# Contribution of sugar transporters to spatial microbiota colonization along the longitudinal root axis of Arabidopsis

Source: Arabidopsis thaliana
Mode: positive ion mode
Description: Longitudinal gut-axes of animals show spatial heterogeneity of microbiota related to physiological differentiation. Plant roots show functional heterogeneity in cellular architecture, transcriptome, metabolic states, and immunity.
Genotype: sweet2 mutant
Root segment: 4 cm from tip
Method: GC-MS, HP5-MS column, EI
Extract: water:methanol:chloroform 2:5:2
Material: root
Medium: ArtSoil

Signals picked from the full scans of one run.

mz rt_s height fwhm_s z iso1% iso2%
196.0 895 1.2e3 2 - - -
306.1 895 4.6e3 2 - - -
337.1 895 3.8e3 2 1 33 20
244.1 895 3.2e3 2 - - -
232.0 895 2.7e3 2 - - -
302.1 895 2.5e3 2 - - -
347.1 895 2.0e3 2 - - -
188.0 895 1.9e3 2 - - -
304.0 895 1.9e3 2 - - -
262.1 895 1.9e3 2 - - -
259.1 895 1.9e3 2 - - -
113.0 895 1.8e3 2 - - -
333.1 895 1.6e3 2 - - -
88.0 895 1.3e3 3 - - -
301.1 895 1.2e3 2 - - -
343.1 895 1.1e3 2 - - -
144.0 895 1.1e3 2 - - -
276.0 895 1.1e3 2 - - -
156.0 895 1.2e3 2 - - -
151.0 895 1.2e3 3 - - -
328.0 896 1.8e3 3 - - -
280.0 897 1.2e3 2 - - -
245.0 898 1.5e3 2 - - -
262.1 898 1.3e3 2 - - -
299.2 898 2.3e3 2 - - -
203.0 900 1.1e3 3 - - -
117.0 901 5.7e3 2 - - -
192.0 901 1.1e3 2 - - -
189.1 901 4.2e3 2 - - -
244.0 901 1.9e3 2 - - -
306.1 901 1.5e3 3 - - -
255.0 901 1.3e3 2 1 29 -
346.1 901 1.1e3 1 - - -
157.0 901 4.6e3 2 1 19 -
129.1 901 4.3e3 2 - - -
331.1 901 2.4e3 2 - - -
345.1 901 2.1e3 2 - - -
230.0 901 1.3e3 2 - - -
307.1 901 7.6e3 2 1 31 17
191.0 901 4.2e3 3 - - -
305.1 901 4.0e3 2 - - -
229.1 901 3.4e3 2 - - -
231.1 901 2.3e3 2 - - -
277.1 901 2.1e3 2 - - -
291.1 901 1.5e3 2 - - -
190.0 901 1.4e3 3 - - -
421.1 901 1.7e3 2 1 42 22
374.1 904 3.3e3 2 1 35 22
333.1 905 2.6e3 3 1 37 16
319.1 905 1.8e3 2 1 33 -
332.1 906 4.6e3 2 - - -
355.0 908 1.5e3 2 - - -
281.0 908 3.7e3 2 - - -
429.0 908 1.8e3 2 1 39 -
503.1 908 1.4e3 1 1 46 -
282.0 908 1.4e3 2 - - -
341.0 908 1.3e3 2 - - -
221.0 908 2.2e3 2 - - -
503.0 908 1.1e3 2 - - -
72.0 910 2.1e3 2 - - -
189.0 910 1.4e3 3 - - -
169.0 910 1.4e3 2 - - -
332.1 910 1.2e3 2 - - -
204.0 910 2.1e3 3 - - -
271.0 910 1.4e3 2 1 31 22
243.0 910 1.3e3 2 - - -
157.0 910 1.1e3 2 - - -
361.1 911 3.6e3 2 1 30 15
146.0 912 1.1e3 1 - - -
333.1 919 1.5e3 2 - - -
292.1 919 1.4e3 2 1 32 27
143.0 920 1.3e3 2 - - -
189.0 920 3.0e3 2 - - -
157.0 920 1.6e3 3 - - -
103.0 920 4.2e3 3 - - -
361.1 920 3.9e3 2 1 27 15
219.1 920 2.7e3 2 - - -
319.1 920 1.9e3 3 - - -
243.0 920 1.8e3 2 - - -
332.1 920 1.6e3 1 - - -
130.0 920 1.4e3 2 - - -
190.0 920 1.4e3 2 - - -
221.0 920 1.4e3 5 - - -
271.0 920 1.1e3 2 - - -
218.1 920 5.1e3 2 - - -
129.0 920 3.8e3 2 - - -
305.1 920 1.8e3 3 - - -
169.0 920 1.5e3 2 - - -
231.0 920 1.3e3 2 - - -
170.0 920 1.0e3 2 - - -
203.0 920 1.3e3 2 - - -
113.0 921 1.1e3 4 - - -
291.1 923 1.4e3 2 - - -
96.0 923 1.0e3 12 - - -
219.0 926 1.1e3 2 - - -
237.1 926 5.1e3 2 1 22 9
175.1 926 2.8e3 2 - - -
263.0 926 1.8e3 2 - - -
218.0 926 1.7e3 2 - - -
348.2 926 2.8e3 1 1 27 20
129.0 926 2.3e3 3 - - -
161.0 926 2.3e3 2 1 19 -
203.1 926 1.7e3 2 - - -
423.2 926 1.7e3 2 1 36 -
382.2 926 1.6e3 1 1 29 -
235.0 926 1.4e3 2 - - -
277.0 926 1.4e3 2 - - -
249.0 926 1.1e3 2 - - -
173.0 926 1.1e3 2 - - -
333.1 927 2.2e3 2 - - -
193.0 927 1.4e3 3 - - -
279.1 927 1.3e3 2 1 30 -
291.1 927 1.1e3 2 - - -
201.1 928 1.8e3 5 - - -
447.1 929 1.2e3 2 - - -
411.1 930 4.0e3 2 1 29 12
480.1 930 1.6e3 2 1 39 27
225.0 930 1.3e3 2 - - -
204.1 931 4.3e3 2 - - -
101.0 931 2.1e3 3 - - -
116.0 932 5.3e3 2 - - -
161.1 932 2.9e3 2 1 17 -
361.1 932 1.1e3 2 - - -
286.2 932 5.9e3 2 1 26 8
160.0 933 1.1e3 2 - - -
293.1 933 7.3e3 2 - - -
103.0 933 6.9e3 3 1 15 -
307.1 933 3.4e3 2 - - -
191.0 933 3.4e3 3 1 22 -
129.0 933 3.3e3 2 - - -
229.1 933 2.2e3 2 - - -
435.1 933 2.1e3 2 1 32 -
331.1 933 1.8e3 2 - - -
291.1 933 1.6e3 2 - - -
434.1 933 1.3e3 2 - - -
245.0 933 1.3e3 2 - - -
278.1 933 1.2e3 2 - - -
231.0 933 1.0e3 2 - - -
333.1 933 8.5e3 2 1 33 20
189.0 933 4.3e3 2 - - -
294.1 933 3.9e3 2 - - -
206.1 933 3.4e3 2 - - -
277.1 933 3.0e3 2 - - -
359.1 933 2.8e3 2 1 29 -
433.2 933 2.6e3 2 - - -
157.0 933 2.3e3 2 - - -
143.0 933 1.9e3 2 - - -
190.0 933 1.4e3 3 - - -
308.1 933 1.3e3 2 - - -
345.0 933 1.1e3 2 - - -
221.0 935 5.1e3 2 1 25 17
295.1 935 2.3e3 2 - - -
270.2 935 1.5e3 2 - - -
281.0 935 2.7e3 3 - - -
140.0 936 2.2e3 2 - - -
96.0 938 3.6e3 2 - - -
88.0 938 1.6e3 2 - - -
105.0 938 8.6e3 2 - - -
61.0 938 8.4e3 2 1 8 -
85.1 938 6.6e3 2 - - -
112.1 938 5.3e3 2 - - -
93.0 938 4.5e3 2 - - -
135.0 938 4.3e3 2 - - -
283.2 938 4.2e3 2 1 26 -
199.1 938 3.9e3 2 - - -
121.0 938 3.8e3 2 - - -
157.0 938 3.7e3 2 - - -
125.1 938 3.5e3 2 - - -
126.0 938 3.5e3 3 - - -
115.0 938 3.4e3 2 - - -
154.1 938 3.4e3 1 - - -
101.0 938 3.3e3 2 - - -
195.1 938 3.3e3 2 - - -
82.1 938 3.2e3 2 - - -
68.1 938 3.1e3 2 - - -
91.0 938 3.1e3 2 - - -
107.0 938 3.1e3 2 - - -
86.0 938 2.6e3 2 - - -
311.2 938 2.5e3 2 - - -
209.0 938 2.0e3 2 - - -
90.0 938 1.8e3 2 - - -
110.1 938 1.6e3 2 - - -
168.1 938 1.6e3 2 - - -
100.0 938 1.6e3 3 - - -
242.1 938 1.5e3 2 - - -
106.0 938 1.4e3 3 - - -
137.0 938 1.3e3 2 - - -
94.1 938 1.2e3 2 - - -
256.1 938 1.0e3 2 - - -
297.1 938 1.0e3 2 - - -
257.2 938 9.0e3 2 - - -
89.0 938 8.1e3 2 - - -
84.1 938 7.9e3 2 - - -
109.1 938 7.0e3 2 - - -
299.2 938 6.9e3 2 1 28 9
99.0 938 6.7e3 2 - - -
227.1 938 6.3e3 2 1 23 -
215.1 938 5.7e3 2 - - -
70.1 938 5.5e3 2 - - -
188.1 938 5.1e3 2 - - -
173.0 938 5.1e3 2 - - -
213.1 938 4.8e3 2 1 19 -
241.1 938 4.0e3 2 - - -
174.1 938 3.7e3 2 - - -
255.1 938 3.3e3 2 - - -
230.1 938 2.8e3 2 - - -
87.0 938 2.7e3 2 - - -
154.0 938 2.6e3 2 - - -
113.0 938 2.4e3 2 - - -
182.1 938 2.3e3 1 - - -
139.1 938 2.2e3 2 - - -
216.1 938 2.1e3 2 - - -
155.0 938 2.1e3 2 - - -
189.0 938 2.1e3 2 - - -
153.0 938 1.9e3 1 - - -
219.0 938 1.8e3 2 - - -
141.0 938 1.5e3 2 - - -
167.1 938 1.4e3 2 - - -
101.9 938 1.4e3 2 - - -
163.1 938 1.3e3 2 - - -
231.0 938 1.3e3 2 - - -
142.0 938 1.1e3 2 - - -
327.2 938 3.1e3 2 - - -
361.1 938 3.1e3 1 1 26 21
258.1 938 3.0e3 2 - - -
123.1 938 2.6e3 2 - - -
272.1 938 2.4e3 1 1 31 -
181.1 938 1.3e3 2 - - -
259.1 938 1.1e3 2 - - -
169.0 938 1.8e3 2 - - -
238.1 942 1.3e3 2 - - -
282.1 942 3.6e3 2 - - -
292.1 942 2.2e3 2 - - -
319.1 942 2.0e3 4 1 35 25
169.0 942 1.3e3 1 - - -
333.1 942 3.0e3 2 1 31 24
305.1 942 2.6e3 2 1 32 -
205.0 942 2.3e3 4 - - -
307.0 942 1.1e3 2 - - -
201.1 943 2.0e3 2 - - -
234.0 944 4.4e3 2 - - -
189.0 944 1.1e3 4 - - -
264.0 944 2.6e3 2 - - -
206.0 944 2.4e3 2 - - -
234.9 944 1.3e3 1 - - -
220.0 944 1.3e3 2 - - -
204.0 944 5.5e3 2 - - -
143.0 947 1.2e3 3 - - -
221.0 953 6.0e3 2 1 22 11
116.0 953 1.2e3 2 - - -
339.1 953 2.1e3 2 1 28 -
139.9 953 1.1e3 2 - - -
333.1 955 1.6e3 2 1 37 19
359.0 956 1.2e3 2 1 30 -
189.0 957 3.7e3 3 1 24 -
100.0 957 2.2e3 4 - - -
173.0 957 1.1e3 2 - - -
171.0 960 2.1e3 2 - - -
170.0 960 1.1e3 2 - - -
186.0 960 2.4e3 2 - - -
257.0 960 2.0e3 2 - - -
213.0 960 2.0e3 2 - - -
158.0 960 1.6e3 2 - - -
128.0 960 1.2e3 3 - - -
188.0 960 1.1e3 2 - - -
129.0 960 6.3e3 2 - - -
227.0 960 3.5e3 2 - - -
130.0 960 2.2e3 2 - - -
202.0 960 2.2e3 2 - - -
233.0 960 1.9e3 2 - - -
115.0 960 1.6e3 4 - - -
84.0 960 1.6e3 3 - - -
89.0 960 1.4e3 3 - - -
232.1 960 1.3e3 2 - - -
102.0 960 1.1e3 3 - - -
171.9 960 1.0e3 2 - - -
145.0 960 1.1e3 3 - - -
437.2 961 1.8e3 8 - - -
155.0 961 1.1e3 3 - - -
187.0 961 2.1e3 3 - - -
308.1 963 2.2e3 2 - - -
218.1 963 6.5e3 5 - - -
146.0 963 1.6e3 1 - - -
323.0 964 1.4e3 4 - - -
319.1 965 3.8e3 6 - - -
262.0 965 1.2e3 4 - - -
91.0 965 2.0e3 8 - - -
205.1 965 5.5e3 5 - - -
307.1 965 2.1e3 4 - - -
306.0 965 1.0e3 4 - - -
103.0 965 6.0e3 7 - - -
322.1 965 2.7e3 5 - - -
157.0 966 1.4e3 3 - - -
249.0 966 1.3e3 5 - - -
305.1 966 2.2e3 3 - - -
206.1 966 1.5e3 7 - - -
143.0 966 1.5e3 4 - - -
320.1 966 1.4e3 5 - - -
229.0 966 1.3e3 3 - - -
203.0 966 1.1e3 2 - - -
191.0 966 3.5e3 3 - - -
221.0 966 1.5e3 5 - - -
220.0 966 1.3e3 2 - - -
231.0 966 1.1e3 3 - - -
190.0 966 1.1e3 2 - - -
204.1 966 6.5e3 2 - - -
169.0 966 3.6e3 1 - - -
243.1 966 3.0e3 2 - - -
219.1 966 2.7e3 6 - - -
271.1 966 2.5e3 2 - - -
331.1 966 2.0e3 3 - - -
163.0 966 1.5e3 2 - - -
119.0 966 1.3e3 10 - - -
104.0 966 1.1e3 6 - - -
96.0 970 1.4e3 24 - - -
327.1 970 1.1e3 2 - - -
321.1 974 1.8e3 2 - - -
205.0 974 2.1e3 2 - - -
72.1 974 1.5e3 2 - - -
206.0 974 1.3e3 2 - - -
190.0 974 1.1e3 2 - - -
265.1 975 8.4e3 2 1 28 18
204.1 975 7.3e3 2 - - -
133.0 975 5.8e3 3 1 19 18
129.0 975 4.9e3 2 - - -
320.1 975 4.3e3 2 - - -
103.0 975 4.0e3 3 - - -
433.2 975 3.3e3 2 - - -
367.1 975 3.3e3 2 1 40 22
291.1 975 2.9e3 2 - - -
441.1 975 2.1e3 2 - - -
434.2 975 1.8e3 2 1 44 -
393.1 975 1.8e3 2 - - -
456.2 975 1.7e3 2 1 43 28
293.1 975 1.6e3 2 1 27 -
507.2 975 1.4e3 2 - - -
442.0 975 1.3e3 1 1 35 -
142.9 975 1.2e3 2 - - -
343.0 975 1.2e3 3 1 37 -
243.0 975 1.1e3 2 - - -
432.2 975 3.8e3 2 - - -
393.2 975 1.9e3 1 - - -
189.0 975 1.4e3 2 - - -
222.0 975 1.3e3 3 - - -
221.0 975 4.4e3 3 - - -
282.0 976 1.5e3 2 - - -
281.0 976 4.6e3 2 - - -
355.0 976 6.9e3 2 1 35 30
429.0 976 1.3e3 2 - - -
358.1 976 3.7e3 2 1 29 -
233.1 976 2.8e3 1 1 20 -
341.0 976 1.5e3 4 - - -
232.1 976 7.0e3 2 - - -
117.0 981 3.9e3 2 - - -
327.2 981 3.4e3 2 1 28 -
145.0 981 1.2e3 2 - - -
132.0 982 2.5e3 2 - - -
129.0 982 1.7e3 3 - - -
361.1 984 1.2e3 2 1 31 -
175.1 986 1.1e3 3 - - -
205.1 986 4.2e3 2 - - -
327.3 986 8.0e3 2 1 27 11
319.1 986 8.0e3 2 1 28 16
103.0 986 3.3e3 3 - - -
97.0 986 1.6e3 3 - - -
262.0 986 1.0e3 2 - - -
217.1 987 3.2e3 3 - - -
129.0 987 1.6e3 6 - - -
89.0 987 1.5e3 3 - - -
84.0 987 1.2e3 3 - - -
206.1 987 1.2e3 2 - - -
218.0 987 1.1e3 3 - - -
357.1 988 1.1e3 2 1 31 -
290.0 989 1.3e3 2 - - -
299.0 989 1.1e3 2 - - -
315.0 989 1.1e3 2 - - -
126.0 995 4.4e3 2 - - -
155.0 995 2.3e3 2 - - -
83.1 995 1.8e3 2 - - -
157.1 996 5.7e3 2 - - -
139.1 996 2.3e3 2 - - -
97.0 996 2.1e3 2 - - -
111.0 996 1.7e3 2 - - -
229.0 996 1.6e3 2 - - -
247.0 996 1.1e3 2 - - -
205.1 996 3.0e3 4 - - -
129.1 996 1.3e3 3 - - -
319.1 999 4.8e3 2 - - -
217.0 999 2.3e3 2 - - -
320.1 999 1.9e3 2 - - -
128.9 999 1.6e3 5 - - -
257.1 999 1.3e3 2 - - -
221.0 1001 3.4e3 2 - - -
295.0 1001 1.8e3 1 1 33 22
369.0 1001 1.2e3 2 - - -
222.0 1001 1.0e3 2 - - -
83.0 1002 2.6e3 2 - - -
231.0 1002 1.4e3 2 - - -
157.1 1002 7.6e3 2 1 16 15
126.0 1002 4.9e3 2 - - -
